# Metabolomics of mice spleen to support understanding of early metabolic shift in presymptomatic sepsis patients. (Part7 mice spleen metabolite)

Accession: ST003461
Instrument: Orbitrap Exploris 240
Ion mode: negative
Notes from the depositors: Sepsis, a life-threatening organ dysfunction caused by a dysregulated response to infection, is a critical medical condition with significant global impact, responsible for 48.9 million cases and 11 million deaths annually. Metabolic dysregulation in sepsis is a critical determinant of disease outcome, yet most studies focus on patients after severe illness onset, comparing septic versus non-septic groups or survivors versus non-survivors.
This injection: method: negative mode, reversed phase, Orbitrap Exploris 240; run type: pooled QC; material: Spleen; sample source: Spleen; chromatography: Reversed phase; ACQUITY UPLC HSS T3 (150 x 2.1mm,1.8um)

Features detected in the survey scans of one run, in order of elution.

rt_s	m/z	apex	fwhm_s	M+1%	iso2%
415	125.873	4.4e5	6	-	-
415	562.268	3.3e5	3	37	-
416	456.063	2.9e5	3	22	-
416	128.878	1.8e5	61	-	-
416	446.034	1.5e5	3	-	-
416	372.214	9.7e4	7	24	-
416	461.089	1.4e5	3	-	-
416	430.160	1.3e5	3	-	-
416	348.193	9.8e4	3	-	-
416	358.198	9.4e4	5	-	-
416	451.060	8.2e4	3	-	-
416	384.154	7.1e4	3	-	-
417	723.337	8.5e4	3	-	-
417	274.166	7.0e4	3	-	-
417	344.219	5.9e4	6	-	-
418	748.848	3.4e5	4	87	-
418	384.175	1.8e5	3	-	-
418	333.178	1.1e5	3	-	-
418	378.203	7.2e4	3	-	-
418	449.254	4.0e5	3	20	24
418	459.283	2.5e5	3	-	-
418	413.277	1.6e5	3	-	-
418	389.162	8.2e4	3	-	-
418	819.324	7.3e4	3	62	-
418	827.882	7.1e4	3	-	-
418	565.322	6.5e4	3	-	-
419	476.273	3.1e5	3	-	-
419	272.162	2.5e5	3	-	-
419	386.154	2.4e5	3	-	-
419	390.019	1.1e5	3	-	-
419	472.260	1.0e5	3	-	-
419	359.089	7.7e4	3	-	-
419	379.990	7.3e4	3	-	-
419	112.988	6.9e4	5	-	-
420	588.344	3.4e5	3	35	-
420	138.907	1.4e5	53	-	-
420	498.330	1.1e5	3	-	-
420	92.920	9.2e4	65	-	-
420	171.066	3.3e5	3	-	-
420	410.227	3.2e5	3	24	-
420	442.165	2.7e5	3	-	-
420	401.223	2.1e5	3	-	-
420	441.157	1.9e5	3	-	-
420	431.128	1.6e5	3	-	-
420	468.113	1.5e5	3	-	-
420	478.215	1.5e5	3	-	-
420	432.135	1.3e5	5	-	-
420	76.166	1.3e5	3	-	-
420	478.141	1.1e5	3	-	-
420	488.169	1.1e5	3	-	-
420	395.151	1.1e5	3	-	-
420	334.178	1.0e5	4	-	-
420	487.162	9.8e4	3	-	-
420	470.110	8.8e4	4	-	-
420	471.168	8.2e4	3	-	-
420	510.152	8.0e4	3	-	-
420	427.218	6.9e4	3	-	-
420	398.160	6.6e4	3	-	-
420	396.159	6.3e4	3	-	-
420	318.192	6.2e4	3	-	-
420	437.162	6.1e4	3	-	-
420	127.076	5.8e4	4	-	-
420	491.119	5.5e4	3	-	-
421	173.082	4.8e5	3	-	-
421	872.956	3.7e5	3	90	-
421	350.151	2.3e5	3	-	-
421	146.961	8.4e4	101	-	-
421	199.043	8.1e4	3	-	-
422	244.985	2.8e5	4	-	-
422	180.989	1.4e5	4	-	-
422	376.224	1.9e5	3	18	-
422	734.850	1.5e5	3	84	-
422	490.218	9.4e4	3	-	-
422	458.212	8.0e4	3	-	-
422	374.211	7.3e4	3	-	-
422	303.102	5.8e4	4	-	-
423	274.112	2.0e5	3	-	-
423	273.146	6.1e4	2	-	-
423	591.208	5.9e4	3	-	-
424	557.331	1.7e5	3	-	-
424	334.036	6.0e4	3	-	-
424	514.325	8.1e4	3	-	-
424	182.989	7.4e4	8	-	-
424	487.306	6.7e4	3	-	-
425	285.080	6.8e4	3	-	-
425	555.302	6.2e4	3	-	-
426	356.255	1.9e5	3	17	-
426	441.309	1.9e5	3	-	-
426	596.292	1.2e5	3	-	-
426	545.295	8.4e4	3	-	-
426	470.249	7.5e4	5	-	-
426	518.276	7.2e4	3	-	-
426	255.088	6.2e4	3	-	-
426	541.284	5.8e4	5	-	-
426	227.093	1.7e5	3	-	-
426	230.986	1.2e5	3	-	-
426	690.276	1.1e5	3	33	-
427	261.134	1.5e5	3	-	-
427	702.347	1.2e5	3	-	-
427	271.166	1.0e5	3	-	-
427	776.893	6.2e4	3	120	-
430	372.214	2.1e5	3	-	-
430	558.352	3.7e5	3	27	-
430	571.329	3.6e5	3	-	-
430	512.346	3.2e5	3	26	-
431	243.890	1.3e5	43	-	-
431	376.224	1.1e5	3	-	-
432	239.093	2.4e5	3	-	-
432	149.887	1.6e5	40	-	-
432	207.837	1.2e5	20	-	-
433	157.872	1.4e5	23	-	-
433	205.840	1.2e5	18	-	-
433	129.867	6.6e4	22	-	-
433	133.907	6.3e4	23	-	-
434	127.870	3.5e5	21	-	-
434	155.874	2.2e5	43	-	-
434	203.886	8.5e4	20	-	-
434	219.863	7.8e4	13	-	-
434	233.861	6.7e4	15	-	-
434	217.866	3.6e5	22	-	-
434	193.877	1.8e5	20	-	-
434	201.889	1.7e5	19	-	-
434	148.879	1.0e5	20	-	-
434	153.900	9.4e4	44	-	-
434	157.899	8.0e4	21	-	-
434	195.874	7.6e4	19	-	-
434	289.934	5.8e4	44	-	-
434	230.986	5.7e4	3	-	-
435	211.098	1.5e5	3	-	-
435	183.005	1.4e5	3	-	-
435	224.896	1.2e5	19	-	-
435	238.875	9.5e4	22	-	-
435	158.908	5.6e4	22	-	-
436	249.032	7.0e4	2	-	-
436	243.124	6.7e4	3	-	-
436	390.240	6.3e4	3	-	-
436	611.414	3.4e5	3	31	-
436	301.932	2.4e5	3	13	-
436	289.906	1.3e5	3	-	-
436	281.010	1.2e5	3	-	-
436	322.941	1.1e5	3	-	-
436	291.903	7.3e4	3	-	-
436	247.963	6.7e4	2	-	-
436	307.968	5.9e4	3	-	-
437	482.056	2.2e5	3	-	-
437	332.020	9.7e4	3	-	-
437	209.080	7.6e4	3	-	-
437	287.023	7.3e4	3	-	-
437	299.096	6.7e4	3	-	-
437	321.991	5.9e4	3	-	-
438	329.927	4.4e5	3	17	43
438	241.039	2.1e5	3	-	-
438	197.963	1.3e5	36	-	-
438	352.933	1.0e5	3	-	-
438	224.027	9.7e4	3	-	-
438	125.097	8.9e4	3	-	-
438	225.025	6.4e4	3	-	-
438	337.961	6.2e4	3	-	-
438	287.107	1.1e5	3	-	-
438	241.119	6.5e4	3	-	-
439	125.873	4.2e5	9	-	-
440	348.051	1.8e5	3	-	-
440	338.023	1.5e5	3	-	-
440	362.031	6.6e4	3	-	-
440	255.070	6.0e4	3	-	-
440	402.261	2.1e5	3	-	-
440	356.255	2.0e5	3	18	-
440	392.232	1.9e5	3	-	-
440	470.249	1.5e5	3	-	-
440	419.252	6.5e4	3	-	-
442	332.183	8.1e4	2	-	-
442	214.145	1.4e5	3	-	-
442	415.954	6.3e4	3	-	-
443	334.190	4.0e5	3	15	25
443	253.192	2.3e5	3	-	-
444	298.214	4.1e5	3	13	-
444	357.197	1.4e5	3	-	-
444	255.062	8.0e4	3	-	-
444	684.413	3.1e5	3	33	-
444	236.096	2.4e5	3	-	-
444	375.933	2.2e5	3	-	-
444	241.039	2.0e5	3	-	-
444	224.027	1.1e5	3	-	-
444	377.929	1.1e5	3	-	-
444	225.025	9.3e4	3	-	-
445	287.198	1.8e5	3	-	-
446	491.301	4.2e5	3	26	37
446	518.320	3.7e5	3	24	-
446	455.324	3.5e5	3	27	-
446	514.307	1.2e5	3	-	-
446	185.082	9.3e4	4	-	-
446	309.101	3.8e5	3	11	-
446	554.393	3.2e5	3	31	-
447	102.934	6.1e4	4	-	-
448	299.026	1.6e5	5	21	-
450	165.979	1.9e5	3	-	-
450	201.113	3.9e5	3	-	-
452	231.103	7.4e4	3	-	-
452	185.118	6.9e4	3	-	-
453	188.951	9.8e4	3	-	-
453	190.949	8.2e4	3	-	-
453	228.161	2.0e5	3	-	-
453	144.962	6.8e4	3	-	-
453	294.065	5.6e4	3	-	-
454	133.906	5.9e4	5	-	-
455	399.977	8.4e4	11	26	-
455	417.213	6.6e4	3	-	-
455	250.976	2.7e5	3	-	-
455	134.988	1.3e5	3	-	-
455	152.035	8.1e4	3	-	-
455	345.155	7.4e4	3	-	-
458	309.101	2.8e5	3	-	-
458	221.082	7.3e4	3	-	-
459	631.404	1.7e5	3	-	-
459	614.414	1.2e5	3	-	-
459	604.385	1.0e5	3	-	-
459	568.409	8.9e4	3	-	-
459	682.402	2.3e5	3	37	-
459	403.953	5.9e4	7	-	-
461	215.129	2.7e5	3	-	-
461	299.198	1.8e5	3	-	-
461	431.229	1.4e5	3	-	-
461	413.191	7.8e4	3	-	-
461	99.926	9.2e4	22	-	-
461	212.911	7.3e4	4	-	-
462	219.951	8.3e4	24	-	-
462	329.085	7.8e4	3	-	-
463	387.099	2.1e5	3	-	-
463	433.104	8.4e4	3	-	-
463	377.070	7.2e4	3	-	-
464	403.946	4.0e5	3	27	58
464	281.027	1.3e5	3	-	-
464	298.047	1.1e5	3	-	-
464	411.980	1.0e5	3	-	-
464	199.134	9.7e4	3	-	-
464	426.952	8.2e4	3	-	-
464	429.051	7.9e4	3	-	-
464	223.028	5.7e4	5	-	-
464	315.058	5.5e4	4	-	-
465	102.934	5.7e4	5	-	-
466	416.208	1.2e5	3	-	-
466	348.220	5.5e4	3	-	-
467	143.935	1.4e5	20	-	-
467	102.934	6.2e4	4	-	-
467	459.981	2.3e5	3	-	-
467	253.145	7.6e4	3	-	-
467	747.692	5.5e4	14	-	-
468	462.889	8.5e4	11	-	-
468	193.087	7.1e4	3	-	-
468	534.781	5.9e4	71	-	-
469	542.822	9.7e4	80	-	-
469	381.987	4.7e5	3	-	-
469	451.970	3.3e5	3	-	-
469	371.958	2.0e5	3	-	-
469	370.003	1.7e5	3	-	-
469	447.980	1.7e5	3	-	-
469	363.925	1.6e5	3	28	83
469	355.029	1.6e5	3	-	-
469	400.972	1.4e5	3	-	-
469	377.947	1.0e5	3	-	-
469	386.931	6.9e4	3	-	-
470	326.903	4.3e5	92	-	-
470	427.989	1.5e5	3	-	-
470	484.915	1.0e5	3	-	-
470	239.060	6.6e4	3	-	-
470	417.961	6.2e4	3	-	-
471	620.764	1.2e5	76	-	-
471	148.919	6.6e4	58	-	-
471	315.229	8.1e4	3	-	-
471	622.707	6.2e4	70	-	-
471	622.761	5.8e4	78	-	-
473	133.907	1.1e5	20	-	-
473	462.878	1.0e5	19	-	-
474	315.181	9.3e4	3	-	-
475	488.238	3.2e5	3	-	-
475	459.980	9.9e4	3	-	-
475	420.251	9.3e4	3	-	-
475	102.933	7.2e4	4	-	-
475	316.875	7.9e4	82	-	-
475	754.740	5.5e4	55	-	-
477	686.752	1.0e5	76	-	-
477	462.805	9.4e4	100	-	-
477	484.789	9.2e4	76	-	-
477	688.753	7.1e4	78	-	-
478	428.070	2.2e5	3	27	-
478	438.098	2.0e5	3	-	-
478	418.041	1.0e5	3	-	-
479	239.067	1.1e5	5	-	-
479	610.810	6.6e4	47	-	-
479	102.933	6.6e4	5	-	-
479	223.902	8.6e4	20	-	-
480	435.206	9.0e4	3	-	-
481	163.897	9.1e4	63	-	-
481	239.129	2.9e5	3	-	-
481	129.976	1.0e5	104	-	-
481	195.139	7.7e4	3	-	-
481	471.838	6.7e4	76	-	-
482	331.249	2.6e5	3	-	-
482	473.996	1.6e5	8	33	24
482	463.968	7.4e4	7	-	-
482	223.901	9.0e4	7	-	-
482	102.934	7.7e4	12	-	-
483	429.988	2.6e5	3	-	-
483	419.959	1.9e5	3	-	-
483	243.160	1.7e5	3	-	-
483	401.993	8.0e4	3	-	-
483	194.082	7.6e4	3	-	-
483	416.009	6.6e4	3	-	-
483	421.956	6.1e4	3	-	-
484	271.929	8.0e4	57	-	-
485	435.206	9.6e4	3	-	-
486	143.935	1.4e5	56	-	-
486	601.323	1.1e5	3	-	-
486	646.189	9.2e4	5	-	-
486	412.192	9.2e4	6	-	-
486	682.150	9.0e4	3	-	-
486	658.173	8.1e4	3	-	-
486	235.858	7.3e4	49	-	-
486	760.093	6.4e4	3	-	-
486	487.994	6.1e4	3	-	-
486	390.044	3.3e5	3	-	-
486	380.015	2.7e5	3	-	-
486	344.038	1.8e5	3	-	-
486	334.010	1.4e5	3	-	-
486	362.049	1.1e5	3	-	-
487	227.165	1.2e5	3	-	-
487	473.836	7.8e4	42	-	-
487	394.085	6.7e4	4	-	-
488	346.054	1.3e5	5	-	-
488	336.025	1.0e5	3	-	-
488	338.023	5.5e4	3	-	-
488	411.305	1.2e5	3	-	-
492	164.836	5.6e4	53	-	-
492	219.951	8.6e4	16	-	-
492	216.883	6.8e4	53	-	-
493	223.901	1.0e5	17	-	-
493	242.888	7.7e4	57	-	-
493	275.906	7.4e4	66	-	-
493	102.933	6.8e4	5	-	-
493	207.976	5.5e4	63	-	-
494	326.830	3.4e5	76	16	-
494	194.082	3.3e5	3	-	-
496	101.941	3.1e5	75	-	-
496	205.840	2.5e5	57	-	-
496	219.863	1.5e5	58	-	-
496	129.867	1.3e5	61	-	-
496	200.859	5.8e4	7	-	-
496	446.906	5.5e4	68	-	-
496	228.846	1.5e5	52	-	-
496	219.951	8.8e4	13	-	-
496	216.864	7.1e4	40	-	-
496	269.877	6.2e4	12	-	-
497	470.979	2.6e5	3	-	-
497	540.822	2.5e5	81	-	-
497	456.006	1.8e5	3	-	-
497	525.989	1.2e5	3	-	-
497	724.703	5.5e4	44	-	-
498	608.810	1.2e5	80	-	-
498	180.906	8.6e4	40	-	-
498	406.847	6.8e4	40	-	-
498	114.918	9.9e4	57	-	-
498	297.827	7.1e4	59	-	-
498	592.837	6.8e4	67	-	-
499	524.849	9.7e4	67	-	-
499	453.787	6.2e4	49	-	-
501	148.879	4.2e5	57	-	-
501	279.906	2.2e5	55	-	-
501	123.902	2.1e5	68	-	-
501	163.847	1.3e5	49	-	-
501	426.829	6.3e4	8	-	-
501	146.931	6.3e4	57	-	-
501	411.881	6.0e4	19	-	-
501	586.818	5.7e4	34	-	-
502	316.948	9.8e4	85	-	-
502	224.909	5.6e4	27	-	-
502	203.906	3.2e5	72	-	-
502	193.877	2.7e5	60	-	-
502	183.848	1.7e5	59	-	-
502	159.916	1.7e5	72	-	-
502	185.845	1.2e5	65	-	-
502	195.874	9.3e4	63	-	-
502	151.884	6.5e4	57	-	-
503	619.767	5.5e4	71	-	-
504	180.973	4.2e5	81	-	-
504	157.899	2.1e5	63	-	-
504	456.862	1.5e5	60	-	-
504	396.891	9.3e4	20	-	-
504	670.781	8.6e4	48	-	-
504	384.935	5.6e4	57	-	-
505	343.260	2.7e5	3	15	-
505	133.907	1.5e5	51	-	-
505	318.798	5.7e4	54	-	-
505	324.881	5.6e4	58	-	-
505	437.222	5.5e4	3	-	-
506	474.835	1.4e5	82	-	-
506	526.851	5.4e4	56	-	-
506	192.993	3.7e5	66	-	-
506	328.213	1.7e5	3	-	-
506	404.846	1.7e5	76	-	-
506	219.950	8.1e4	22	-	-
